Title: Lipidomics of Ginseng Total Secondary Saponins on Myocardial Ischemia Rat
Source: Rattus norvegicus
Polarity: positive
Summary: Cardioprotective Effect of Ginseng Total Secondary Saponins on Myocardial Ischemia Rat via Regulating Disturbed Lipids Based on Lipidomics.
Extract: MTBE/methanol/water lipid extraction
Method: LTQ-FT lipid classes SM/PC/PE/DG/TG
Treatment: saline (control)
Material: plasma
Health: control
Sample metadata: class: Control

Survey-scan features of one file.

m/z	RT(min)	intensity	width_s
897.730	16.39	5.3e4	9
855.740	16.39	2.6e4	12
809.622	16.39	2.3e4	7
876.729	16.39	2.1e4	5
877.012	16.39	1.1e4	5
928.832	16.40	1.4e5	11
876.801	16.42	2.6e6	9
850.786	16.42	6.2e5	10
824.770	16.42	1.1e5	10
881.757	16.42	8.0e4	14
438.400	16.42	5.5e4	8
577.519	16.42	3.8e4	5
793.599	16.42	3.8e4	8
902.817	16.43	6.2e5	11
927.812	16.43	1.4e5	8
953.829	16.45	3.9e4	6
898.735	16.45	3.0e4	11
907.772	16.45	2.6e4	16
876.870	16.45	1.6e4	11
876.703	16.45	1.3e4	6
877.746	16.48	1.4e4	9
896.770	16.57	9.7e3	28
873.773	16.59	1.9e4	10
848.770	16.59	1.1e4	18
758.569	16.65	1.4e4	33
922.858	16.66	1.3e4	7
875.813	16.66	5.7e3	7
936.875	16.71	4.3e4	8
895.772	16.71	9.6e3	10
782.568	16.71	9.1e3	11
890.817	16.73	1.1e5	10
864.802	16.73	9.9e4	11
838.786	16.73	5.7e4	10
916.833	16.73	3.0e4	11
954.849	16.73	2.5e4	9
942.848	16.73	1.2e4	3
922.787	16.73	1.1e4	13
898.786	16.73	1.1e4	13
930.838	16.77	9.6e3	15
717.467	16.77	5.6e3	13
588.410	16.82	1.6e4	30
981.869	16.82	6.6e3	5
851.789	16.82	6.4e3	5
900.802	16.84	9.7e3	19
690.617	16.88	6.7e3	11
811.605	16.88	6.6e3	8
936.875	16.98	4.6e4	8
930.848	17.01	1.3e5	11
956.865	17.01	3.2e4	11
632.634	17.01	1.9e4	7
904.793	17.01	1.2e4	11
921.774	17.01	1.0e4	7
909.789	17.02	2.5e4	7
935.805	17.02	1.4e4	7
904.833	17.04	3.4e5	11
878.817	17.05	4.2e5	10
852.801	17.05	1.6e5	10
883.773	17.05	3.4e4	11
925.762	17.05	2.0e4	12
899.745	17.05	1.7e4	9
907.842	17.05	1.6e4	9
900.750	17.05	1.6e4	10
982.881	17.05	1.6e4	8
955.844	17.05	1.3e4	8
857.756	17.05	9.6e3	7
876.790	17.09	5.7e3	10
884.776	17.12	1.8e4	10
717.468	17.16	7.5e3	8
876.803	17.19	1.8e4	31
848.770	17.23	8.4e3	17
898.787	17.24	8.5e3	30
862.822	17.27	1.1e4	10
951.895	17.34	6.9e3	7
892.833	17.37	5.4e4	10
918.849	17.37	3.8e4	10
944.865	17.37	2.6e4	10
588.410	17.37	2.2e4	29
425.215	17.37	9.7e3	4
896.770	17.37	9.6e3	16
900.802	17.37	8.1e3	9
866.818	17.38	4.7e4	9
982.880	17.38	1.3e4	10
970.881	17.38	9.1e3	11
413.266	17.38	6.7e3	6
971.883	17.43	7.1e3	8
425.215	17.53	8.3e3	16
921.774	17.54	8.7e3	30
759.573	17.54	7.1e3	22
888.874	17.64	8.3e3	10
958.880	17.73	5.7e4	10
984.896	17.73	2.5e4	12
906.849	17.75	1.1e5	10
932.864	17.75	8.4e4	12
912.807	17.75	6.1e3	10
880.833	17.77	8.6e4	10
811.604	17.77	7.6e3	78
681.518	17.77	7.1e3	9
985.899	17.78	1.9e4	13
900.802	17.80	6.9e3	19
809.623	17.84	1.0e4	20
896.770	17.84	8.6e3	24
696.537	17.84	7.0e3	8
425.215	17.92	7.0e3	20
922.787	18.02	9.0e3	20
890.853	18.05	9.4e3	7
681.518	18.07	7.8e3	10
864.838	18.07	7.3e3	9
894.848	18.10	1.9e4	11
972.896	18.10	1.1e4	16
946.880	18.11	2.7e4	13
920.864	18.11	2.4e4	13
973.900	18.15	9.9e3	9
1010.913	18.18	7.6e3	13
948.885	18.19	6.4e3	9
589.413	18.29	7.3e3	14
794.603	18.31	6.4e3	12
681.518	18.47	6.4e3	15
934.880	18.48	5.0e4	11
960.896	18.48	4.7e4	15
986.912	18.48	3.5e4	14
1012.928	18.48	1.3e4	13
908.865	18.55	3.1e4	10
1013.931	18.58	8.3e3	17
910.871	18.64	6.7e3	9
898.788	18.67	8.1e3	5
696.538	18.67	6.2e3	7
803.543	18.72	6.1e3	7
892.869	18.84	8.5e3	9
866.854	18.87	5.8e3	11
918.885	18.88	8.2e3	9
877.805	18.90	7.8e3	9
948.896	18.92	1.8e4	14
975.915	18.92	1.0e4	12
974.911	18.98	1.9e4	13
922.880	18.98	1.7e4	12
922.787	19.06	8.4e3	10
794.602	19.27	6.3e3	14
962.912	19.32	3.4e4	13
1014.944	19.32	1.4e4	13
964.918	19.32	9.8e3	11
988.927	19.33	2.9e4	13
963.915	19.40	2.2e4	13
936.896	19.40	1.6e4	12
759.573	19.43	6.9e3	31
425.215	19.45	1.1e4	8
566.428	19.56	8.6e3	50
413.266	19.56	7.3e3	23
681.518	19.56	5.8e3	8
898.787	19.64	5.8e3	20
977.930	19.72	8.1e3	15
976.927	19.72	7.5e3	13
1002.944	19.74	8.0e3	9
950.911	19.80	8.6e3	10
1016.958	20.14	8.6e3	16
990.943	20.19	1.3e4	15
991.946	20.24	8.4e3	15
898.787	20.24	5.9e3	37
964.927	20.26	1.2e4	9
425.215	20.35	1.4e4	12
786.601	20.35	9.8e3	11
425.215	20.63	1.3e4	7
425.215	20.78	1.1e4	15
921.773	20.78	7.0e3	39
413.266	20.94	8.2e3	18
898.787	20.96	6.3e3	12
696.538	21.07	6.3e3	14
681.518	21.22	5.6e3	53
425.215	21.41	1.3e4	17
876.803	21.43	6.5e3	31
921.774	21.51	5.7e3	16
922.787	21.66	6.6e3	30
589.413	21.77	5.9e3	21
783.572	22.13	5.7e3	22
921.773	22.31	5.9e3	30
413.266	23.11	7.3e3	30
921.774	23.19	6.3e3	25
425.215	23.21	1.2e4	59
